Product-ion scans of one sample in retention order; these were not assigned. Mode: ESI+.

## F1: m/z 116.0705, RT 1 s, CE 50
mz = { 70.0651,116.0706 };
RelativeIntensity = { 100,22 };

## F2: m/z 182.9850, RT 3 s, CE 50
mz = { 53.9503,56.9423,72.0810,93.0244,94.0630,97.9684,113.9640,133.0489 };
RelativeIntensity = { 53,70,71,56,51,100,97,53 };

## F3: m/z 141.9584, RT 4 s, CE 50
mz = { 70.0650,95.3029,96.0805 };
RelativeIntensity = { 100,9,41 };

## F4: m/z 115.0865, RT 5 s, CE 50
mz = { 46.4692,70.0650,97.0759,115.0867 };
RelativeIntensity = { 4,100,6,8 };

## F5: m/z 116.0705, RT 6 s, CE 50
mz = { 70.0650,116.0705 };
RelativeIntensity = { 100,23 };

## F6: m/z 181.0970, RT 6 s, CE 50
mz = { 70.0650,101.8771,110.9486,125.0707,153.1386,181.0995 };
RelativeIntensity = { 100,32,31,34,33,32 };

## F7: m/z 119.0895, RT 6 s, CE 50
mz = { 56.6074,66.2480,70.8641,73.0837,73.3519,103.0556 };
RelativeIntensity = { 53,54,65,100,66,51 };

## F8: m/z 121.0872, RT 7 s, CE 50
mz = { 65.9674,69.0773,74.0785,91.0541,104.0578,121.0845 };
RelativeIntensity = { 12,12,59,14,46,100 };

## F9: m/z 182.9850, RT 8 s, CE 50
mz = { 69.7590,70.0651,87.7097,99.8237,113.9633 };
RelativeIntensity = { 90,100,95,94,97 };

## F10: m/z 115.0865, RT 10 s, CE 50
mz = { 43.1330,45.8163,67.1641,70.0650,77.9571,84.5295,115.0866 };
RelativeIntensity = { 5,5,5,100,5,4,12 };

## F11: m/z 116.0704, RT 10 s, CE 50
mz = { 70.0650,116.0705 };
RelativeIntensity = { 100,23 };

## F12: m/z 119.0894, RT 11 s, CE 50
mz = { 45.6825,73.0841 };
RelativeIntensity = { 56,100 };

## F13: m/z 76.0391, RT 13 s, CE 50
mz = { 42.7576,76.0391 };
RelativeIntensity = { 33,100 };

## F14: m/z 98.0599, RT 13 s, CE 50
mz = { 70.0651,98.0602 };
RelativeIntensity = { 100,39 };

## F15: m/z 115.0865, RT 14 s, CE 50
mz = { 45.0623,63.0027,70.0651,115.0863 };
RelativeIntensity = { 4,4,100,8 };

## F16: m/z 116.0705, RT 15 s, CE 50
mz = { 70.0650,116.0705 };
RelativeIntensity = { 100,22 };

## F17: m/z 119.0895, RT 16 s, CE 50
mz = { 41.9403,73.0841,107.0259 };
RelativeIntensity = { 39,100,49 };

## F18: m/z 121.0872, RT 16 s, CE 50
mz = { 56.0494,57.0335,74.0785,94.0736,104.0576,104.0708,121.0841 };
RelativeIntensity = { 21,19,56,22,54,17,100 };

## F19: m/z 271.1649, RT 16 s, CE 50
mz = { 70.0651,73.0939,93.9509,131.0269,142.8430,192.7984,226.1655 };
RelativeIntensity = { 100,76,82,85,76,69,85 };

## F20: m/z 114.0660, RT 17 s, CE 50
mz = { 41.0387,44.0495,68.0495,114.0667 };
RelativeIntensity = { 29,100,52,65 };

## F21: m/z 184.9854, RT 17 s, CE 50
mz = { 84.2520,92.6502 };
RelativeIntensity = { 91,100 };

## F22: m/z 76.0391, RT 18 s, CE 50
mz = { 40.2311,40.2856,41.2603,41.7984,42.0567,42.0652,42.5370,42.5938,43.1714,45.3387,49.0701,50.9176,50.9669,51.0090,53.9777,55.2336,55.6923,57.6176,58.6444,59.0676,65.0572,66.1081,67.4756,76.0392 };
RelativeIntensity = { 42,44,44,42,37,44,45,41,42,43,36,39,35,42,45,40,40,41,40,41,40,41,39,100 };

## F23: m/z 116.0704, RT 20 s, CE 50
mz = { 70.0651,116.0705 };
RelativeIntensity = { 100,22 };

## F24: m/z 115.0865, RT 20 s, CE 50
mz = { 43.9485,70.0650,91.2026,106.5451,115.0867 };
RelativeIntensity = { 4,100,4,4,10 };

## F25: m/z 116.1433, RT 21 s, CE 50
mz = { 70.0650 };
RelativeIntensity = { 100 };

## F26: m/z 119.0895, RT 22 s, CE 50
mz = { 56.0497,73.0840,89.0160,94.0497 };
RelativeIntensity = { 34,100,33,35 };

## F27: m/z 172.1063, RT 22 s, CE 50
mz = { 41.0061,42.4263,111.3967,126.1006,140.5132 };
RelativeIntensity = { 55,53,61,100,56 };

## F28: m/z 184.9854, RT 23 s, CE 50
mz = { 66.2523,76.3591,80.1761,106.5767,142.7977 };
RelativeIntensity = { 83,92,90,100,81 };

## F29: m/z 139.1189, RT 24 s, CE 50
mz = { 68.0882,70.0653,92.1105 };
RelativeIntensity = { 68,72,100 };

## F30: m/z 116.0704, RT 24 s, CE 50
mz = { 70.0650,116.0705 };
RelativeIntensity = { 100,22 };

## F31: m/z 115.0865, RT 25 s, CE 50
mz = { 70.0651,95.9738,109.1414,115.0867 };
RelativeIntensity = { 100,4,5,9 };

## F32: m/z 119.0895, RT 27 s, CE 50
mz = { 43.4767,52.4634,73.0840,107.3159 };
RelativeIntensity = { 34,33,100,39 };

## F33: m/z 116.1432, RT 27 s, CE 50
mz = { 70.0651 };
RelativeIntensity = { 100 };

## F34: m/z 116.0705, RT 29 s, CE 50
mz = { 70.0651,116.0706 };
RelativeIntensity = { 100,23 };

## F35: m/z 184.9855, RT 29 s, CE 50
mz = { 48.4067,52.9208,111.4463,126.6041 };
RelativeIntensity = { 81,100,85,72 };

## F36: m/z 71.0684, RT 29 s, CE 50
mz = { 53.0934,71.0683 };
RelativeIntensity = { 8,100 };

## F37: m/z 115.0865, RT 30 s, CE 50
mz = { 70.0650,71.3082,71.3421,115.0867 };
RelativeIntensity = { 100,4,4,7 };

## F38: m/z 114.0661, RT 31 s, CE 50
mz = { 40.0216,44.0494,68.0497,95.9684,114.0664 };
RelativeIntensity = { 21,86,44,26,100 };

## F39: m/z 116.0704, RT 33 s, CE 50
mz = { 70.0650,116.0705 };
RelativeIntensity = { 100,22 };

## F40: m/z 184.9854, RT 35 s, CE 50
mz = { 43.4530,45.2287,66.6220,70.0651,129.1137,163.3285 };
RelativeIntensity = { 82,85,100,98,85,92 };

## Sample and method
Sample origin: Escherichia coli
MS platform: Thermo Orbitrap Exploris 240
Material: culture supernatant
Treatment: untreated growth control
Time: 2 h
Strain: clinical isolate
Sample: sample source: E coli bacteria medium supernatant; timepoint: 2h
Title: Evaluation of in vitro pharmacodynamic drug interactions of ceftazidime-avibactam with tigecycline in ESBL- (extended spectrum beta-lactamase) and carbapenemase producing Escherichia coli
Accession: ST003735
